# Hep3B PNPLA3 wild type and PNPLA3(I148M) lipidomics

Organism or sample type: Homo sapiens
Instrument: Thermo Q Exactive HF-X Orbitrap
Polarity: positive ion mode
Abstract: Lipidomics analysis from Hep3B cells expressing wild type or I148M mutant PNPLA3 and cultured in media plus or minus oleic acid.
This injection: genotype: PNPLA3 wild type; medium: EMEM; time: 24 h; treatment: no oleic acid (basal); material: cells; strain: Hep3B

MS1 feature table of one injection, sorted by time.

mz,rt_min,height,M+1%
731.504,12.05,7.0e5,-
1536.092,12.06,2.3e6,62
824.607,12.06,1.9e6,-
1578.143,12.06,1.1e6,-
651.534,12.06,1.1e6,-
1541.130,12.08,1.1e6,-
763.567,12.08,7.9e5,-
1548.100,12.08,6.7e5,-
627.534,12.09,5.5e6,47
792.590,12.09,3.5e6,56
790.536,12.09,2.8e6,-
716.557,12.09,2.0e6,-
784.518,12.09,2.0e6,-
819.571,12.09,1.5e6,-
724.528,12.11,7.3e6,46
692.558,12.11,2.9e6,49
589.519,12.11,2.6e6,51
752.520,12.11,1.2e6,-
584.473,12.11,1.1e6,-
1500.094,12.12,1.1e6,89
850.559,12.12,9.6e5,-
1565.128,12.12,6.8e5,-
852.574,12.12,6.6e5,-
658.539,12.12,5.4e5,-
791.538,12.14,9.6e5,-
1306.064,12.15,1.1e6,93
1344.080,12.15,9.5e5,107
825.609,12.15,6.4e5,-
695.644,12.15,5.9e5,-
713.656,12.16,3.1e6,43
746.651,12.16,1.4e6,-
639.534,12.16,1.2e6,-
1522.080,12.16,1.0e6,68
282.279,12.16,1.0e6,-
1564.128,12.16,8.2e5,-
1528.123,12.16,7.0e5,-
1277.809,12.16,6.7e5,-
438.378,12.16,6.5e5,-
539.547,12.16,6.2e5,-
1098.013,12.18,7.0e6,70
613.519,12.18,4.5e6,45
264.268,12.18,3.6e6,21
502.498,12.18,2.9e6,34
776.517,12.18,1.8e6,52
1076.031,12.18,1.2e6,89
668.617,12.18,9.9e5,-
880.590,12.18,9.6e5,-
890.657,12.18,7.6e5,71
802.535,12.18,7.1e5,-
1292.050,12.18,6.0e5,-
576.475,12.19,2.4e6,34
582.557,12.19,2.4e6,38
1124.977,12.19,9.2e5,94
1332.082,12.19,5.5e5,126
683.608,12.21,1.9e6,-
693.687,12.21,9.1e5,-
565.519,12.21,6.8e5,-
526.519,12.21,6.6e5,-
1078.725,12.21,6.6e5,86
686.627,12.22,3.9e6,-
848.271,12.22,2.8e6,73
526.431,12.22,1.8e6,34
591.534,12.22,1.5e6,-
718.646,12.22,9.0e5,-
452.394,12.22,6.1e5,-
667.613,12.24,1.7e6,-
658.510,12.24,1.5e6,-
864.575,12.24,1.3e6,56
848.617,12.24,1.1e6,-
918.606,12.25,2.1e6,47
641.550,12.25,1.2e6,45
496.420,12.25,8.6e5,-
658.596,12.25,7.1e5,-
776.543,12.27,3.2e6,57
644.494,12.27,1.1e6,-
719.608,12.27,8.6e5,50
901.579,12.27,6.0e5,-
837.547,12.28,2.3e6,-
886.632,12.28,2.0e6,66
653.550,12.28,8.4e5,48
860.540,12.28,8.2e5,-
313.321,12.28,7.5e5,-
858.523,12.28,6.6e5,-
592.538,12.28,6.0e5,-
504.041,12.28,5.8e5,-
820.580,12.30,2.5e6,-
682.653,12.30,2.4e6,-
512.416,12.30,9.6e5,-
1628.111,12.30,5.8e5,90
617.550,12.30,5.8e5,-
665.655,12.31,1.9e6,-
274.274,12.31,1.5e6,-
665.598,12.31,1.3e6,-
804.551,12.31,1.2e6,40
628.499,12.31,1.0e6,-
801.609,12.31,8.1e5,-
728.520,12.31,5.9e5,-
657.593,12.33,1.1e6,-
687.631,12.34,1.2e6,-
729.660,12.34,1.1e6,28
702.651,12.34,1.0e6,65
613.480,12.34,8.2e5,-
246.101,12.34,7.1e5,-
681.650,12.35,5.0e6,-
745.656,12.35,1.8e6,-
844.584,12.35,1.6e6,72
821.585,12.35,1.4e6,-
699.603,12.35,1.2e6,-
608.524,12.35,7.6e5,58
832.582,12.37,6.7e6,58
822.541,12.37,2.0e6,51
723.602,12.37,1.7e6,46
227.070,12.37,1.2e6,-
556.442,12.37,1.1e6,-
707.605,12.37,9.6e5,63
666.601,12.37,8.2e5,-
790.578,12.37,6.9e5,-
703.625,12.38,2.0e6,-
672.525,12.38,8.5e5,-
718.574,12.40,5.7e6,46
614.483,12.40,1.8e6,39
482.405,12.40,1.4e6,28
666.658,12.40,9.7e5,-
828.622,12.40,8.6e5,50
848.555,12.40,8.6e5,-
589.519,12.40,7.0e5,-
874.556,12.40,5.6e5,-
702.536,12.41,1.3e6,-
540.447,12.41,1.1e6,-
693.687,12.41,5.9e5,-
726.542,12.41,5.9e5,-
570.457,12.43,1.7e6,-
600.468,12.43,1.1e6,-
882.598,12.43,8.3e5,-
688.520,12.45,9.8e5,-
1210.782,12.45,6.7e5,-
856.581,12.46,4.5e6,58
757.619,12.46,2.0e6,-
601.518,12.46,9.6e5,-
728.786,12.47,5.1e6,-
655.566,12.47,4.4e6,37
546.524,12.47,2.3e6,-
741.437,12.47,2.2e6,-
1568.161,12.47,2.0e6,146
772.522,12.47,1.6e6,63
915.595,12.47,1.5e6,-
778.606,12.47,1.1e6,-
932.622,12.49,4.9e6,59
564.534,12.49,2.8e6,-
1465.167,12.49,2.4e6,94
744.589,12.49,1.5e6,-
1506.141,12.50,2.2e6,77
1594.176,12.50,2.0e6,118
1516.129,12.50,1.9e6,113
1530.138,12.50,1.0e6,-
1502.116,12.52,2.9e6,90
214.351,12.52,2.1e6,-
1476.101,12.52,2.0e6,-
740.426,12.53,3.2e6,-
1138.858,12.53,2.6e6,-
1491.186,12.53,2.2e6,50
889.579,12.55,4.4e6,-
1649.158,12.55,2.6e6,88
1544.155,12.56,3.0e6,-
1533.159,12.56,2.0e6,-
1495.039,12.56,1.3e6,-
760.479,12.57,6.6e6,-
1528.129,12.57,4.3e6,-
760.456,12.59,5.8e6,46
767.772,12.59,4.8e6,26
760.411,12.59,3.8e6,-
772.076,12.59,2.9e6,-
1527.120,12.60,2.8e6,-
1900.955,12.60,1.6e6,-
1556.146,12.60,1.6e6,-
760.971,12.62,5.3e6,-
1529.132,12.62,3.5e6,-
1532.653,12.62,2.9e6,-
761.213,12.62,2.3e6,107
1151.366,12.62,2.2e6,-
779.558,12.62,1.7e6,-
765.599,12.63,2.0e6,-
302.794,12.63,1.7e6,-
1578.146,12.65,3.3e6,96
796.573,12.65,1.4e6,-
651.535,12.66,5.2e6,45
755.478,12.66,4.6e6,-
760.212,12.66,4.4e6,-
214.345,12.66,3.4e6,-
1151.867,12.66,2.8e6,-
731.546,12.66,1.5e6,-
214.349,12.68,5.0e6,-
728.603,12.68,3.0e6,-
1531.651,12.69,3.8e6,-
760.739,12.69,3.5e6,-
1542.143,12.69,2.4e6,107
844.537,12.69,1.5e6,-
786.686,12.70,5.0e6,-
1544.659,12.70,2.3e6,-
551.503,12.70,1.8e6,-
